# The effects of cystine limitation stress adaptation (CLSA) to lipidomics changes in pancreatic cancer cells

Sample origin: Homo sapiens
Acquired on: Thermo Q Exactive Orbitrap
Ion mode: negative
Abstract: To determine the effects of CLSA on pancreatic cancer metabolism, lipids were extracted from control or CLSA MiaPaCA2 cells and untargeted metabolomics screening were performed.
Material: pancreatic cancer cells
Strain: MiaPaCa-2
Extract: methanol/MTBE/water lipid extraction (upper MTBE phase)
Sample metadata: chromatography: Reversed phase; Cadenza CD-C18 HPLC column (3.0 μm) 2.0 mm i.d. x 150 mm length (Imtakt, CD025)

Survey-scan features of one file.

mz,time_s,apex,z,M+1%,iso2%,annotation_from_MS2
885.5554,1123,2.3e6,1,41,-,C47H83O13P [M-H]-
802.5652,1125,1.1e8,1,49,13,
764.5288,1125,4.2e7,1,48,13,C43H76NO8P [M-H]-
790.5430,1125,9.7e6,1,56,15,
862.6030,1125,4.3e6,1,65,-,
909.5553,1125,1.9e6,1,69,-,PI 40:6; C49H83O13P [M-H]-
738.5114,1129,3.7e7,1,46,12,PE 36:4; C41H74NO8P [M-H]-
714.5117,1131,5.0e7,1,40,12,
836.5876,1131,2.6e7,1,52,16,
834.5331,1131,1.4e7,1,51,-,
878.5978,1131,2.2e6,1,36,-,
706.3433,1131,1.8e6,-,-,-,
840.5821,1131,9.2e5,-,-,-,
662.4789,1134,3.2e6,1,35,-,PE 30:0; C35H70NO8P [M-H]-
659.5154,1134,2.3e6,-,-,-,
688.4964,1136,3.7e7,1,41,9,
772.5339,1136,9.9e6,1,54,-,
744.5665,1138,3.4e7,1,45,12,C40H77NO8 [M+HCOO]-
764.5535,1138,3.3e6,1,39,17,
853.5851,1138,1.1e6,-,-,-,
746.5163,1141,6.4e7,1,47,14,
568.4961,1141,5.2e6,1,38,-,
736.5323,1141,8.3e5,-,-,-,
814.5044,1141,8.0e5,-,-,-,
854.5981,1143,1.8e7,1,49,16,C46H84NO8P [M+HCOO]-
810.5703,1143,7.6e6,1,48,20,
866.5977,1143,1.3e6,1,46,-,
235.9265,1143,9.0e5,-,-,-,
249.9784,1143,6.6e5,-,-,-,
773.5871,1143,5.8e5,-,-,-,
740.5272,1149,2.8e7,1,43,10,
861.5563,1149,2.2e7,1,53,17,
786.5707,1149,8.9e5,1,54,-,
248.9736,1149,6.8e5,-,-,-,
835.5384,1150,2.7e7,1,48,-,PI 34:1; C43H81O13P [M-H]-
774.5495,1150,9.8e6,1,45,70,C45H77NO7P-
713.2928,1150,4.8e6,1,39,-,
838.5514,1150,7.8e5,-,-,-,
885.5557,1152,9.0e7,1,53,17,
734.5380,1152,4.7e6,1,42,-,
231.9320,1152,3.1e6,-,-,-,
696.3028,1152,2.9e6,-,-,-,
816.5809,1154,2.7e7,1,48,13,
760.5554,1154,4.4e6,1,59,-,
911.5707,1154,4.2e6,1,51,17,PI 40:5; C49H85O13P [M-H]-
908.6369,1154,1.2e6,-,-,-,
749.5871,1157,1.4e7,1,49,10,
864.6189,1157,3.3e6,1,47,-,
773.5390,1157,2.3e6,-,-,-,C42H79O10P [M-H]-
858.5536,1157,6.3e5,-,-,-,
790.5655,1159,5.2e7,1,47,12,
786.5343,1159,7.3e6,1,48,12,PS 36:2; C42H78NO10P [M-H]-
809.5232,1159,2.9e6,-,-,-,PI 32:0; C41H79O13P [M-H]-
748.5332,1161,7.7e7,1,44,-,
764.5518,1161,2.8e7,1,46,13,
810.5321,1161,2.9e6,1,42,-,
816.5200,1161,6.5e5,-,-,-,
747.5215,1163,3.9e7,-,-,-,
837.5539,1163,5.7e6,1,29,10,
788.5860,1163,4.4e6,1,49,-,
904.6127,1163,1.6e6,1,34,-,
812.5857,1165,6.1e7,1,52,14,
838.6032,1165,2.1e7,1,53,16,
760.5189,1165,1.6e7,1,51,11,C40H75NO10P-
880.6130,1166,6.9e6,1,53,17,
764.5250,1166,2.4e6,-,-,-,
842.5992,1167,3.0e6,1,46,18,
734.5013,1167,2.0e6,1,51,-,
736.5534,1169,3.5e7,1,45,11,
766.5444,1169,7.9e6,1,45,12,
774.5493,1169,4.8e6,1,51,-,
786.5706,1169,3.0e6,1,56,-,
762.5705,1171,4.1e7,1,45,11,
854.5981,1171,1.2e7,1,55,16,
761.5871,1171,3.0e6,-,-,-,
778.5434,1171,1.3e6,1,56,-,
722.5167,1173,1.1e8,1,48,12,
878.5978,1173,7.2e6,1,54,-,
721.5065,1173,3.2e6,-,-,-,
790.5083,1175,1.2e6,1,39,-,
907.6318,1175,6.5e5,1,26,-,
698.5172,1178,1.5e6,1,46,-,
746.5823,1178,1.1e6,-,-,-,
728.5272,1181,1.3e7,1,47,9,PE 35:2; C40H76NO8P [M-H]-
861.5563,1181,6.3e6,1,56,15,
814.6010,1181,5.8e6,1,48,-,
752.5286,1181,4.6e6,1,53,16,C42H76NO8P [M-H]-
828.5804,1181,2.7e6,1,47,-,
850.6026,1181,6.2e5,-,-,-,
317.1246,1181,5.8e5,-,-,-,
776.5655,1184,9.7e6,1,49,-,
672.4996,1184,5.1e6,1,40,-,
702.5121,1187,7.8e6,1,44,11,
248.9735,1187,7.0e5,-,-,-,
788.5862,1189,3.4e7,1,47,12,
786.5342,1189,5.2e6,1,50,14,
816.5584,1189,1.2e6,-,-,-,PE 42:7; C47H80NO8P [M-H]-
826.6009,1189,6.5e5,1,60,-,
778.5673,1191,4.9e6,1,46,-,
700.5327,1191,1.8e6,-,-,-,C39H76NO7P [M-H]-
